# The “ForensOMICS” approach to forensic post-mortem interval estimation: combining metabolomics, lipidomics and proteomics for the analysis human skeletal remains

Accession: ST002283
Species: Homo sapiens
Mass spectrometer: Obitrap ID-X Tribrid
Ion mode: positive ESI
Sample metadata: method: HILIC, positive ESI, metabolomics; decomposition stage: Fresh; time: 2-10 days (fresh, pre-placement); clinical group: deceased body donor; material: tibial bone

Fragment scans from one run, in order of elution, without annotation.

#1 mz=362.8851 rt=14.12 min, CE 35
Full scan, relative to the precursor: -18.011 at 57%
m/z 62.2412, intensità 40
m/z 64.7181, intensità 46
m/z 102.3271, intensità 52
m/z 173.4577, intensità 100

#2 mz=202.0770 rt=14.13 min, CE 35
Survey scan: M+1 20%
m/z 56.9728, intensità 4
m/z 78.8712, intensità 4
m/z 102.0908, intensità 7
m/z 173.1399, intensità 3
m/z 202.0770, intensità 100

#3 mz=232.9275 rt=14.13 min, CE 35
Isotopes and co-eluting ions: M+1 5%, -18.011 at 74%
m/z 59.0654, intensità 86
m/z 62.9440, intensità 73
m/z 66.0816, intensità 83
m/z 87.0687, intensità 83
m/z 113.0997, intensità 83
m/z 114.9182, intensità 84
m/z 192.0619, intensità 100

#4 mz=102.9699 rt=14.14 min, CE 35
m/z 56.9645, intensità 15
m/z 71.7012, intensità 11
m/z 76.4206, intensità 10
m/z 78.4495, intensità 12
m/z 86.0596, intensità 100

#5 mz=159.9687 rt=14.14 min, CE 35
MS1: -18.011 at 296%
m/z 56.0492, intensità 50
m/z 82.0526, intensità 46
m/z 92.0523, intensità 97
m/z 93.0362, intensità 100
m/z 116.1170, intensità 53
m/z 118.8547, intensità 46

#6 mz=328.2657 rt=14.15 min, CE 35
m/z 75.0258, intensità 39
m/z 78.8793, intensità 16
m/z 89.0593, intensità 33
m/z 93.0361, intensità 67
m/z 98.9837, intensità 100
m/z 117.0728, intensità 33
m/z 152.8654, intensità 14
m/z 225.2045, intensità 18
m/z 240.1519, intensità 14
m/z 304.2291, intensità 31

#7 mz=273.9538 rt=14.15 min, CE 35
m/z 84.9593, intensità 96
m/z 117.1267, intensità 92
m/z 129.1358, intensità 96
m/z 156.9199, intensità 96
m/z 183.8205, intensità 100
m/z 198.0875, intensità 90

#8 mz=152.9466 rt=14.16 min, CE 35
m/z 50.0086, intensità 58
m/z 50.5482, intensità 71
m/z 52.2321, intensità 78
m/z 56.1958, intensità 71
m/z 71.1986, intensità 63
m/z 92.4022, intensità 69
m/z 102.0215, intensità 100
m/z 107.0001, intensità 86

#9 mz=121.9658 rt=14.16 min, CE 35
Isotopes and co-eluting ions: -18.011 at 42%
m/z 51.9806, intensità 49
m/z 62.9288, intensità 56
m/z 93.0568, intensità 75
m/z 94.0647, intensità 100
m/z 105.0695, intensità 57
m/z 105.9694, intensità 50

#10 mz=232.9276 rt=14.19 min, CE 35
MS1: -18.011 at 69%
m/z 56.1511, intensità 37
m/z 63.1523, intensità 38
m/z 64.8201, intensità 42
m/z 74.2980, intensità 37
m/z 104.8515, intensità 36
m/z 127.2981, intensità 41
m/z 141.5097, intensità 38
m/z 162.3794, intensità 39
m/z 173.4633, intensità 100
m/z 184.6074, intensità 42

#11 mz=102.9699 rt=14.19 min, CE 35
m/z 50.6727, intensità 12
m/z 54.8965, intensità 12
m/z 57.2486, intensità 12
m/z 60.5747, intensità 12
m/z 60.6676, intensità 10
m/z 61.6038, intensità 11
m/z 62.3634, intensità 12
m/z 72.1132, intensità 14
m/z 86.0596, intensità 100
m/z 86.7831, intensità 12
m/z 87.1538, intensità 11
m/z 87.3066, intensità 13
m/z 92.4472, intensità 12
m/z 97.9743, intensità 12

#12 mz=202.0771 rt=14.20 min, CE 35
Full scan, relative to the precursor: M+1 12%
m/z 55.9322, intensità 3
m/z 72.9475, intensità 4
m/z 99.0836, intensità 3
m/z 102.0910, intensità 5
m/z 149.0786, intensità 4
m/z 153.8338, intensità 3
m/z 202.0769, intensità 100

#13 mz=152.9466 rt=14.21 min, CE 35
m/z 92.9959, intensità 38
m/z 102.0215, intensità 45
m/z 107.0001, intensità 100
m/z 108.0442, intensità 56
m/z 130.0162, intensità 82

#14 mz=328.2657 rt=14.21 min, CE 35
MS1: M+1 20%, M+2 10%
m/z 75.0257, intensità 45
m/z 93.0362, intensità 100
m/z 98.9837, intensità 91
m/z 117.0726, intensità 34
m/z 212.7590, intensità 18
m/z 215.8688, intensità 19
m/z 276.8613, intensità 17
m/z 283.1753, intensità 18
m/z 304.2282, intensità 16
m/z 328.2655, intensità 19

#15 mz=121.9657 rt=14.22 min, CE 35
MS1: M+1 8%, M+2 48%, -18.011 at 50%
m/z 80.0491, intensità 68
m/z 81.0864, intensità 51
m/z 83.9535, intensità 50
m/z 93.0569, intensità 91
m/z 94.0646, intensità 100
m/z 105.0692, intensità 48
m/z 114.0817, intensità 49

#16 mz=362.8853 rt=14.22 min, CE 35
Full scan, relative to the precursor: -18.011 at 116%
m/z 61.3778, intensità 43
m/z 90.3275, intensità 43
m/z 116.9635, intensità 43
m/z 147.3330, intensità 47
m/z 147.3505, intensità 69
m/z 147.3586, intensità 100
m/z 147.3677, intensità 66
m/z 147.3753, intensità 84
m/z 173.4571, intensità 92
m/z 173.4647, intensità 42
m/z 186.3839, intensità 47
m/z 194.4811, intensità 44
m/z 342.9976, intensità 45

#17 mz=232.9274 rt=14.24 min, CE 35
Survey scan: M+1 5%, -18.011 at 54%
m/z 58.0126, intensità 23
m/z 60.5942, intensità 26
m/z 61.9393, intensità 32
m/z 65.5315, intensità 24
m/z 68.4497, intensità 23
m/z 72.6240, intensità 25
m/z 75.7345, intensità 25
m/z 77.7920, intensità 23
m/z 81.2326, intensità 26
m/z 150.2621, intensità 28
m/z 168.3604, intensità 24
m/z 173.4553, intensità 100
m/z 173.4649, intensità 98
m/z 184.2326, intensità 27

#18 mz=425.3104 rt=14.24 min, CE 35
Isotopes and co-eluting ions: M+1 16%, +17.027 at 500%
m/z 135.9873, intensità 65
m/z 180.8219, intensità 94
m/z 189.0167, intensità 75
m/z 243.7243, intensità 81
m/z 364.0130, intensità 89
m/z 372.2618, intensità 91
m/z 375.8094, intensità 100

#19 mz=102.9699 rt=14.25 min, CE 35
m/z 56.9646, intensità 12
m/z 81.0688, intensità 12
m/z 86.0596, intensità 100
m/z 98.9087, intensità 11

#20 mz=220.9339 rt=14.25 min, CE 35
m/z 61.6029, intensità 39
m/z 61.6938, intensità 38
m/z 90.9761, intensità 100
m/z 108.6303, intensità 38
m/z 112.8137, intensità 39
m/z 138.3599, intensità 38
m/z 147.3463, intensità 57
m/z 147.3543, intensità 80
m/z 147.3643, intensità 70
m/z 147.3723, intensità 42
m/z 147.3824, intensità 42
m/z 147.4076, intensità 39
m/z 173.4600, intensità 91
m/z 183.9279, intensità 37

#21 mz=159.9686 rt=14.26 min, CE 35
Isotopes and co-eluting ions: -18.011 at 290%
m/z 75.0257, intensità 70
m/z 92.0521, intensità 100
m/z 93.0363, intensità 100
m/z 136.0421, intensità 55
m/z 139.1540, intensità 47

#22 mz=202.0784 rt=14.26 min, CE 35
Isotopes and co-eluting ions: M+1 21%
m/z 57.9091, intensità 3
m/z 102.0909, intensità 7
m/z 178.1326, intensità 3
m/z 202.0769, intensità 100

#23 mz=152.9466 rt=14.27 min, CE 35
m/z 72.8909, intensità 28
m/z 92.9673, intensità 31
m/z 102.0213, intensità 47
m/z 107.0004, intensità 79
m/z 130.0162, intensità 100

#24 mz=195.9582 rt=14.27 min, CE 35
m/z 58.9114, intensità 33
m/z 88.6289, intensità 35
m/z 89.0592, intensità 50
m/z 91.0910, intensità 35
m/z 143.7308, intensità 42
m/z 147.3316, intensità 43
m/z 147.3397, intensità 40
m/z 147.3497, intensità 54
m/z 147.3583, intensità 77
m/z 147.3677, intensità 61
m/z 147.3772, intensità 50
m/z 147.6958, intensità 33
m/z 153.7590, intensità 35
m/z 173.4607, intensità 100

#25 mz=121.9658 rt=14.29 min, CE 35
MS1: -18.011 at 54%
m/z 50.9302, intensità 45
m/z 62.9287, intensità 56
m/z 65.0792, intensità 48
m/z 80.0490, intensità 100
m/z 93.0570, intensità 100
m/z 94.0646, intensità 53

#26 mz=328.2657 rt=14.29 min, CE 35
m/z 75.0256, intensità 29
m/z 93.0289, intensità 14
m/z 93.0361, intensità 88
m/z 98.9837, intensità 100
m/z 117.0724, intensità 36
m/z 133.0853, intensità 31
m/z 157.1108, intensità 17
m/z 198.8817, intensità 17
m/z 304.2293, intensità 46
m/z 320.1871, intensità 16

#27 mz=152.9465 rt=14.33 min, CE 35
m/z 51.0795, intensità 44
m/z 52.9202, intensità 44
m/z 59.0810, intensità 43
m/z 61.9214, intensità 35
m/z 102.0214, intensità 60
m/z 107.0004, intensità 61
m/z 108.0440, intensità 82
m/z 125.0703, intensità 46
m/z 130.0163, intensità 100
m/z 135.0547, intensità 38

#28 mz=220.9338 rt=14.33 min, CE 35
m/z 58.0150, intensità 21
m/z 58.0649, intensità 29
m/z 90.9762, intensità 100
m/z 172.9335, intensità 23

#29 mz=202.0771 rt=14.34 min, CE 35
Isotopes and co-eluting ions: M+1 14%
m/z 61.5192, intensità 3
m/z 64.3921, intensità 3
m/z 74.3167, intensità 3
m/z 74.7411, intensità 3
m/z 111.2721, intensità 3
m/z 116.5564, intensità 3
m/z 134.2196, intensità 3
m/z 140.4048, intensità 3
m/z 149.0951, intensità 3
m/z 173.4549, intensità 5
m/z 173.4637, intensità 6
m/z 181.2355, intensità 3
m/z 198.7106, intensità 3
m/z 202.0769, intensità 100

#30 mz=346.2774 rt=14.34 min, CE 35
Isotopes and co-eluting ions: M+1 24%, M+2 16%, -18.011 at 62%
m/z 67.9542, intensità 13
m/z 75.0257, intensità 74
m/z 85.0951, intensità 12
m/z 93.0362, intensità 100
m/z 106.0226, intensità 11
m/z 117.0725, intensità 51
m/z 128.9382, intensità 11
m/z 237.8585, intensità 12
m/z 286.2186, intensità 16
m/z 304.2294, intensità 100
m/z 306.2565, intensità 15
m/z 306.6939, intensità 12
